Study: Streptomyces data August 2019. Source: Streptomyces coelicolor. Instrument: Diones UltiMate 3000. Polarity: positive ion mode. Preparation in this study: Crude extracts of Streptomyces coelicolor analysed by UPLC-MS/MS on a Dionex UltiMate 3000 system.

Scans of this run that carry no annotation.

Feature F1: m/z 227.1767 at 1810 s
86.097 | 100.0
114.092 | 12.1
154.159 | 15.2
182.154 | 30.4
199.180 | 16.4
227.176 | 70.6

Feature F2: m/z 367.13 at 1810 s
69.034 | 27.2
76.023 | 20.2
118.033 | 29.5
130.051 | 13.6
136.076 | 100.0
144.048 | 8.8
146.028 | 18.5
152.053 | 5.8
162.055 | 29.0
168.048 | 25.0
190.053 | 5.5
204.102 | 89.3
236.076 | 23.0
238.091 | 7.0

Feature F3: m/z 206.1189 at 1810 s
69.034 | 64.4
72.915 | 2.1
78.946 | 2.0
79.954 | 1.9
82.090 | 2.0
92.058 | 2.1
95.125 | 2.1
116.053 | 3.6
120.081 | 10.4
188.107 | 29.7
206.118 | 100.0

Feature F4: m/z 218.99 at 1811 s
109.028 | 4.6
154.942 | 26.7
172.953 | 100.0
190.963 | 71.9
211.154 | 4.1

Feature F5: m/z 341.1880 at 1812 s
134.060 | 10.3
152.071 | 100.0
170.868 | 5.6
190.124 | 27.1
341.189 | 13.5

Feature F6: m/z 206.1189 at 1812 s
69.034 | 73.3
92.018 | 3.0
116.053 | 7.2
120.081 | 7.2
149.961 | 3.1
188.107 | 28.1
206.118 | 100.0

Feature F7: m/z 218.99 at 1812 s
53.938 | 3.5
55.970 | 3.0
154.942 | 10.1
169.974 | 4.2
172.953 | 100.0
190.964 | 58.6
195.967 | 4.8
200.780 | 4.2

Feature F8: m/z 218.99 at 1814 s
79.003 | 4.0
79.956 | 3.9
136.932 | 3.7
140.162 | 3.4
154.942 | 18.7
172.952 | 100.0
190.963 | 56.1
195.969 | 4.5

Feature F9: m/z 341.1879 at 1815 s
54.904 | 5.4
152.071 | 100.0
190.123 | 38.6
194.056 | 9.6
206.102 | 6.4
249.151 | 5.7
295.118 | 10.0
325.259 | 5.7
337.050 | 5.5
341.187 | 26.5

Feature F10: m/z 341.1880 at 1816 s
59.017 | 5.9
121.852 | 7.5
134.060 | 10.4
152.071 | 100.0
190.123 | 37.7
194.056 | 26.3
295.120 | 50.2
341.187 | 14.7

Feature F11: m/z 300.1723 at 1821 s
95.874 | 3.7
142.817 | 3.8
241.133 | 70.8
285.942 | 4.1
300.170 | 100.0

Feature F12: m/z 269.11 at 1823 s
96.040 | 4.9
138.019 | 6.1
206.081 | 78.0
224.092 | 99.3
245.786 | 6.5
252.087 | 100.0
253.119 | 6.0

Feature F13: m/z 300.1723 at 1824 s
65.007 | 4.8
224.056 | 8.6
241.134 | 97.7
281.216 | 5.2
300.171 | 100.0

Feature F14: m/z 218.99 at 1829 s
72.090 | 3.3
111.869 | 4.3
121.099 | 3.5
136.931 | 4.4
154.942 | 21.7
172.952 | 100.0
190.963 | 63.0
213.981 | 4.6

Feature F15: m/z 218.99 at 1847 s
99.045 | 3.4
154.942 | 14.8
172.953 | 100.0
190.963 | 61.8
193.809 | 3.5

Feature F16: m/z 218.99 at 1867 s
74.045 | 4.0
86.925 | 4.0
136.931 | 4.2
154.942 | 24.6
172.952 | 100.0
173.974 | 3.8
190.963 | 68.4
192.227 | 4.0

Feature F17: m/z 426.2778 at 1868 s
136.972 | 4.7
175.087 | 73.1
177.066 | 5.8
234.185 | 33.0
248.201 | 7.5
349.246 | 5.6
363.246 | 5.4
366.256 | 5.2
380.270 | 98.0
381.255 | 33.5
391.237 | 14.9
408.264 | 67.9
409.249 | 100.0
426.275 | 9.1

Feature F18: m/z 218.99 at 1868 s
100.070 | 3.4
154.941 | 16.2
172.952 | 100.0
190.963 | 56.1

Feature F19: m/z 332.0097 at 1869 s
63.820 | 5.3
88.357 | 5.5
238.691 | 7.1
256.553 | 6.3
286.002 | 100.0
295.988 | 10.4
332.008 | 13.6

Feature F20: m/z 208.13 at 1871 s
51.946 | 1.3
71.050 | 5.3
84.960 | 19.3
102.971 | 3.1
120.081 | 34.8
120.981 | 2.3
125.986 | 1.9
143.997 | 5.2
162.007 | 1.5
173.843 | 1.7
185.235 | 1.5
190.123 | 18.5
208.133 | 100.0

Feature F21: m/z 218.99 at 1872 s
109.029 | 4.2
154.942 | 20.3
172.953 | 100.0
190.963 | 64.4
195.969 | 4.2

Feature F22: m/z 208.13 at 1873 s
56.988 | 0.9
71.050 | 6.5
84.961 | 14.0
88.022 | 1.1
96.921 | 1.1
102.971 | 4.4
109.907 | 1.1
120.081 | 28.4
143.997 | 8.7
184.972 | 1.5
190.123 | 16.7
208.133 | 100.0

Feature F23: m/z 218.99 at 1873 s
95.050 | 3.2
103.881 | 3.0
109.029 | 6.8
116.051 | 3.6
136.931 | 4.6
146.072 | 3.7
154.942 | 16.6
172.952 | 100.0
190.963 | 57.4

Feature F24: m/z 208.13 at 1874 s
71.050 | 6.2
84.961 | 10.0
102.971 | 3.0
120.081 | 32.6
120.981 | 2.6
143.997 | 5.2
190.123 | 17.3
208.133 | 100.0

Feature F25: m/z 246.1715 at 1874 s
86.097 | 100.0
132.103 | 19.6
200.165 | 31.7

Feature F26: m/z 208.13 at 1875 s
71.050 | 5.9
84.960 | 10.0
102.971 | 3.6
120.081 | 32.5
143.997 | 3.9
190.123 | 17.3
208.133 | 100.0

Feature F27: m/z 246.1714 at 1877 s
86.097 | 100.0
132.102 | 26.8
200.165 | 26.6
228.102 | 4.6

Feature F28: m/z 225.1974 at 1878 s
57.071 | 29.4
71.086 | 30.0
85.102 | 8.9
94.104 | 5.7
100.113 | 36.2
121.066 | 6.8
143.118 | 8.2
225.196 | 100.0

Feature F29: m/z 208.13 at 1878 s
71.050 | 5.0
84.961 | 5.6
102.971 | 1.9
120.081 | 30.8
143.997 | 3.8
190.123 | 18.5
208.133 | 100.0

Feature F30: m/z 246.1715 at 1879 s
86.097 | 100.0
132.102 | 28.5
174.055 | 11.2
176.972 | 3.0
200.165 | 24.3
228.102 | 4.5

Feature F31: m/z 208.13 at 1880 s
71.050 | 5.8
84.960 | 7.7
102.971 | 1.0
120.081 | 32.2
125.987 | 1.0
143.997 | 4.0
190.123 | 18.4
208.133 | 100.0

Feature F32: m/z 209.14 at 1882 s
84.961 | 4.7
121.085 | 27.6
191.126 | 18.0
203.938 | 4.4
209.137 | 100.0

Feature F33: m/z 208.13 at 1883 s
71.050 | 5.9
84.961 | 6.5
102.971 | 1.1
120.081 | 31.9
143.997 | 3.4
190.123 | 18.2
208.133 | 100.0

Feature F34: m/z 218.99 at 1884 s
109.029 | 5.9
154.942 | 18.6
172.952 | 100.0
190.963 | 63.3

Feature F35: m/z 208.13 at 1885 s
71.050 | 5.8
84.960 | 8.8
102.971 | 3.5
120.081 | 30.4
120.981 | 1.4
125.986 | 1.4
143.997 | 6.0
190.123 | 17.6
208.133 | 100.0

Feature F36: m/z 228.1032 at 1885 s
114.972 | 7.7
123.946 | 6.6
128.951 | 19.7
146.962 | 18.2
153.957 | 7.4
157.053 | 13.6
163.940 | 75.9
181.951 | 62.8
182.118 | 4.4
184.112 | 5.1
186.957 | 8.9
209.044 | 4.1
210.091 | 49.4
228.102 | 100.0

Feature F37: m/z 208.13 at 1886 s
71.050 | 5.6
84.960 | 9.3
102.971 | 4.2
120.081 | 30.7
120.981 | 1.5
125.986 | 1.0
143.997 | 4.3
190.123 | 15.1
208.133 | 100.0

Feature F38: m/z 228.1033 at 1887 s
55.936 | 6.3
91.957 | 3.8
114.972 | 13.3
128.952 | 18.4
146.962 | 21.3
157.053 | 12.6
163.940 | 61.7
181.951 | 62.5
182.098 | 4.7
182.118 | 4.4
184.113 | 5.9
186.957 | 13.7
210.091 | 36.1
228.102 | 100.0

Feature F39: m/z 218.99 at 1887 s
109.029 | 6.8
154.942 | 13.5
172.952 | 100.0
190.963 | 49.5
211.207 | 3.3

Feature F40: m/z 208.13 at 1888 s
71.050 | 6.3
84.961 | 13.7
102.971 | 1.6
103.089 | 1.0
120.081 | 31.9
125.986 | 1.3
143.997 | 4.9
190.123 | 19.8
208.133 | 100.0

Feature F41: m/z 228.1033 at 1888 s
91.998 | 3.5
105.936 | 4.2
114.972 | 14.0
123.945 | 4.5
128.951 | 21.9
146.961 | 18.5
157.053 | 7.9
161.874 | 3.8
163.940 | 72.9
181.951 | 67.5
184.113 | 5.8
186.957 | 15.3
210.091 | 41.7
228.102 | 100.0

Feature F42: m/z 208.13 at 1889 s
66.014 | 1.3
70.888 | 1.3
71.050 | 5.6
84.961 | 20.0
102.971 | 6.0
120.081 | 33.7
125.986 | 3.0
140.051 | 1.6
143.997 | 9.5
186.997 | 1.6
190.122 | 13.5
208.133 | 100.0

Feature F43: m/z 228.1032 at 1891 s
76.966 | 3.5
114.973 | 7.0
123.946 | 4.9
128.951 | 21.7
135.946 | 5.9
146.962 | 20.3
157.052 | 5.2
163.941 | 74.4
181.951 | 64.4
186.957 | 6.9
210.091 | 44.0
228.102 | 100.0

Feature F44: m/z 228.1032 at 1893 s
55.935 | 4.3
91.956 | 5.5
105.936 | 7.1
114.972 | 7.6
128.951 | 32.6
130.917 | 4.2
146.961 | 14.3
153.956 | 6.1
157.053 | 9.2
163.940 | 97.8
181.951 | 100.0
186.958 | 9.4
210.091 | 33.8
228.102 | 65.0

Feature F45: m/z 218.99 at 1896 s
136.931 | 3.9
154.942 | 13.8
172.952 | 100.0
190.963 | 50.4
195.969 | 3.4

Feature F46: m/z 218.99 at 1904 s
63.052 | 3.6
71.932 | 3.2
97.029 | 4.2
109.029 | 4.7
127.039 | 5.4
129.057 | 4.1
136.931 | 4.7
154.942 | 16.1
164.809 | 3.9
172.952 | 100.0
190.963 | 66.9
195.968 | 4.3

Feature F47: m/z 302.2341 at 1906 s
86.097 | 3.6
110.097 | 6.6
120.081 | 3.3
212.203 | 3.4
233.166 | 5.3
238.217 | 13.3
256.227 | 100.0
261.161 | 5.4
302.233 | 19.3

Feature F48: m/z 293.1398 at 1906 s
61.923 | 3.3
111.008 | 4.3
121.102 | 5.9
135.117 | 5.1
163.112 | 4.9
181.050 | 15.9
191.108 | 6.3
209.118 | 21.8
227.127 | 100.0
251.127 | 8.0
275.130 | 5.1
293.137 | 7.5

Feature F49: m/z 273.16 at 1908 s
69.071 | 29.1
130.066 | 9.6
146.060 | 17.2
188.071 | 28.0
214.123 | 16.1
217.097 | 11.1
256.133 | 100.0

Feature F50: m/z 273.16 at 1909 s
69.071 | 21.0
130.066 | 3.5
146.060 | 18.8
188.070 | 28.2
214.122 | 14.2
217.099 | 8.8
256.133 | 100.0

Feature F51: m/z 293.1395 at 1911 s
93.995 | 3.6
121.101 | 6.3
122.883 | 4.0
135.117 | 6.8
181.049 | 9.6
191.107 | 8.6
207.102 | 4.5
209.118 | 24.1
227.128 | 100.0
233.116 | 4.3
251.128 | 17.0
275.128 | 6.0
293.138 | 6.0

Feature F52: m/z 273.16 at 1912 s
69.071 | 30.1
130.065 | 6.4
144.081 | 3.1
146.060 | 19.2
188.071 | 33.1
200.071 | 3.1
214.122 | 19.8
217.097 | 11.9
256.133 | 100.0

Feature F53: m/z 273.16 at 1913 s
69.071 | 35.1
130.066 | 12.1
144.081 | 5.5
146.060 | 20.2
188.071 | 34.3
214.122 | 19.5
217.097 | 11.2
256.133 | 100.0

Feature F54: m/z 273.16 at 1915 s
69.071 | 25.5
130.066 | 6.2
146.060 | 19.1
188.071 | 32.0
200.071 | 3.4
214.123 | 14.2
217.098 | 11.3
256.133 | 100.0

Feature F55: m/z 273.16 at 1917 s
69.071 | 28.3
130.066 | 8.6
146.060 | 18.2
188.071 | 30.7
200.071 | 3.4
214.123 | 21.1
217.096 | 14.0
256.133 | 100.0

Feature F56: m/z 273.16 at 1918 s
69.071 | 26.0
130.065 | 9.6
146.060 | 22.8
188.071 | 32.5
214.122 | 17.4
217.098 | 13.1
256.133 | 100.0

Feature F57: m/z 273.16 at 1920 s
68.952 | 3.9
69.071 | 32.4
79.950 | 4.0
146.061 | 24.6
154.017 | 5.1
188.071 | 31.6
214.123 | 17.6
256.133 | 100.0
263.770 | 5.0

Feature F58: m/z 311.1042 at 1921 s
174.055 | 10.2
194.045 | 89.7
221.108 | 6.8
249.103 | 8.0
293.092 | 100.0

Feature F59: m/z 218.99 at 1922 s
63.010 | 3.3
109.029 | 6.9
112.003 | 3.8
119.960 | 3.5
136.931 | 5.1
154.942 | 24.7
172.952 | 100.0
190.963 | 53.2

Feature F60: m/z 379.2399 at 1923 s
51.019 | 2.8
151.050 | 8.2
163.050 | 6.4
195.887 | 4.3
219.112 | 7.6
236.140 | 25.2
237.123 | 7.3
263.154 | 10.7
290.923 | 4.7
379.238 | 100.0

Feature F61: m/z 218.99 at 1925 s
78.000 | 4.1
154.941 | 28.4
172.952 | 100.0
180.085 | 5.1
190.963 | 65.8
195.969 | 5.1

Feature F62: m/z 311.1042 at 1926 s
174.056 | 9.7
194.045 | 88.4
221.108 | 4.3
249.102 | 11.6
293.092 | 100.0

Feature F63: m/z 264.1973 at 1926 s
59.353 | 3.5
79.614 | 3.6
170.434 | 4.0
222.185 | 100.0
223.170 | 33.4
251.552 | 4.4
264.196 | 65.7

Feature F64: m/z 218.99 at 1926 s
71.036 | 3.1
109.029 | 6.3
112.039 | 3.3
154.942 | 21.2
172.953 | 100.0
190.963 | 77.9

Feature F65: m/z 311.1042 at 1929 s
174.055 | 10.1
194.045 | 87.9
249.101 | 11.2
293.092 | 100.0

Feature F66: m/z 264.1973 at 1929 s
60.046 | 4.9
222.186 | 100.0
223.169 | 43.7
264.196 | 83.8

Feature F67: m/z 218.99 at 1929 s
72.061 | 3.1
80.110 | 3.1
92.992 | 3.4
117.955 | 3.5
136.931 | 4.6
144.909 | 3.5
154.942 | 17.5
172.952 | 100.0
190.963 | 59.6
204.023 | 3.2
209.123 | 3.2

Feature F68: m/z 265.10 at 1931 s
172.953 | 5.5
195.968 | 6.4
223.188 | 16.8
247.087 | 40.4
265.097 | 100.0

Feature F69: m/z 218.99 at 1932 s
109.029 | 3.5
127.039 | 5.8
154.942 | 23.0
172.953 | 100.0
190.963 | 73.5

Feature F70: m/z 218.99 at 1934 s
136.931 | 3.5
154.942 | 23.1
172.952 | 100.0
190.963 | 57.6

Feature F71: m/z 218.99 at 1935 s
119.842 | 3.0
129.911 | 3.3
136.932 | 4.9
138.097 | 3.1
145.993 | 3.6
154.942 | 20.9
172.952 | 100.0
190.963 | 61.6
195.969 | 3.6

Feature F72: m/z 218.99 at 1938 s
109.029 | 3.6
154.942 | 16.1
172.953 | 100.0
190.963 | 54.1
195.968 | 5.0
213.980 | 4.0

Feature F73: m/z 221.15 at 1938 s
61.029 | 6.6
90.977 | 8.5
145.101 | 12.5
159.117 | 39.9
161.133 | 100.0
185.133 | 37.2
203.143 | 89.2
221.154 | 77.5

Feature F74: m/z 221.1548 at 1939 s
66.945 | 4.3
90.978 | 6.6
133.102 | 4.6
140.068 | 4.3
143.085 | 5.0
145.102 | 21.7
159.117 | 34.7
161.133 | 100.0
185.099 | 4.5
185.133 | 33.2
193.159 | 4.8
198.243 | 5.1
203.143 | 66.7
221.154 | 62.0

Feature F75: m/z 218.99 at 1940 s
136.932 | 4.6
154.942 | 25.7
172.953 | 100.0
190.963 | 66.5
195.968 | 4.0

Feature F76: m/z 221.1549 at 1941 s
61.029 | 7.6
90.977 | 5.6
145.102 | 9.4
159.117 | 40.5
161.133 | 100.0
165.093 | 4.0
175.150 | 5.0
185.133 | 48.3
203.143 | 78.8
221.154 | 69.0

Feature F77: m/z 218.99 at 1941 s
99.094 | 3.3
111.004 | 4.0
136.084 | 3.4
136.110 | 3.3
136.931 | 5.4
154.942 | 23.8
172.953 | 100.0
190.963 | 48.4

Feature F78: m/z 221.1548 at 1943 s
61.029 | 5.3
90.978 | 6.8
133.102 | 7.7
143.087 | 9.0
145.102 | 25.3
154.072 | 4.3
159.117 | 51.2
161.133 | 100.0
185.133 | 49.7
185.789 | 4.3
203.143 | 88.3
221.154 | 72.2

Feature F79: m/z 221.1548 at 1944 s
61.030 | 3.8
67.005 | 3.1
77.095 | 3.2
90.977 | 12.5
107.086 | 3.3
133.102 | 6.0
143.085 | 7.6
145.101 | 20.3
159.117 | 41.7
161.133 | 100.0
175.149 | 6.1
185.132 | 37.4
203.143 | 70.4
221.153 | 66.9

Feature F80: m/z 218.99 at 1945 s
61.971 | 3.4
109.029 | 5.8
132.834 | 4.2
154.942 | 20.9
172.953 | 100.0
178.968 | 3.7
190.963 | 64.6

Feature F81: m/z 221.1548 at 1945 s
56.897 | 3.5
69.097 | 3.5
90.977 | 8.1
92.996 | 3.8
119.086 | 4.2
133.102 | 4.5
143.086 | 6.8
145.101 | 24.8
159.117 | 45.1
161.133 | 100.0
173.161 | 3.6
185.133 | 38.8
203.143 | 77.4
221.154 | 71.5

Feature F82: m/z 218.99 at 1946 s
65.043 | 3.0
68.049 | 3.1
109.022 | 3.5
109.029 | 5.1
118.921 | 3.5
127.040 | 3.7
153.035 | 3.6
154.942 | 18.6
172.952 | 100.0
184.827 | 3.6
190.963 | 52.6
195.969 | 4.6

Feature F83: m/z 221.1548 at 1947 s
61.029 | 5.1
90.977 | 7.2
115.858 | 3.4
133.102 | 4.7
145.101 | 28.6
159.117 | 37.5
161.133 | 100.0
163.112 | 5.5
185.133 | 30.8
203.143 | 69.8
221.153 | 68.7

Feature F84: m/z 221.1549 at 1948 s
61.030 | 4.6
90.023 | 3.9
90.977 | 5.2
95.086 | 5.1
119.086 | 4.2
145.101 | 22.3
159.117 | 35.6
161.132 | 100.0
185.133 | 37.0
203.143 | 68.2
205.861 | 5.3
221.154 | 71.0

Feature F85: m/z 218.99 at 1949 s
69.002 | 3.6
90.999 | 3.4
105.848 | 3.7
123.040 | 3.7
154.942 | 25.5
172.952 | 100.0
190.963 | 64.7
195.969 | 5.8
201.021 | 3.4

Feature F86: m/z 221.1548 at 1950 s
86.864 | 5.3
90.978 | 6.8
122.052 | 6.7
145.101 | 25.7
159.117 | 39.0
161.133 | 100.0
175.148 | 5.8
185.133 | 50.3
193.160 | 6.4
203.143 | 75.3
221.154 | 84.9

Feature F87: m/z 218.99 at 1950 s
110.971 | 3.5
115.995 | 4.4
136.932 | 4.3
154.942 | 27.9
172.952 | 100.0
190.963 | 62.6
195.969 | 4.1

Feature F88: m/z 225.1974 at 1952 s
57.071 | 28.5
71.087 | 9.4
100.113 | 27.8
165.205 | 4.6
225.196 | 100.0

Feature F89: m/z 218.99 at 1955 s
83.927 | 4.1
109.030 | 5.3
154.942 | 25.3
172.953 | 100.0
190.963 | 62.4
195.968 | 5.2
213.978 | 6.3

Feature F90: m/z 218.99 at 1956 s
127.866 | 3.2
154.942 | 14.7
172.952 | 100.0
190.963 | 64.3

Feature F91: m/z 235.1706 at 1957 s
50.952 | 5.2
126.012 | 6.2
149.096 | 15.7
176.225 | 6.2
182.159 | 6.7
188.925 | 8.6
193.930 | 39.3
211.941 | 44.8
235.170 | 100.0
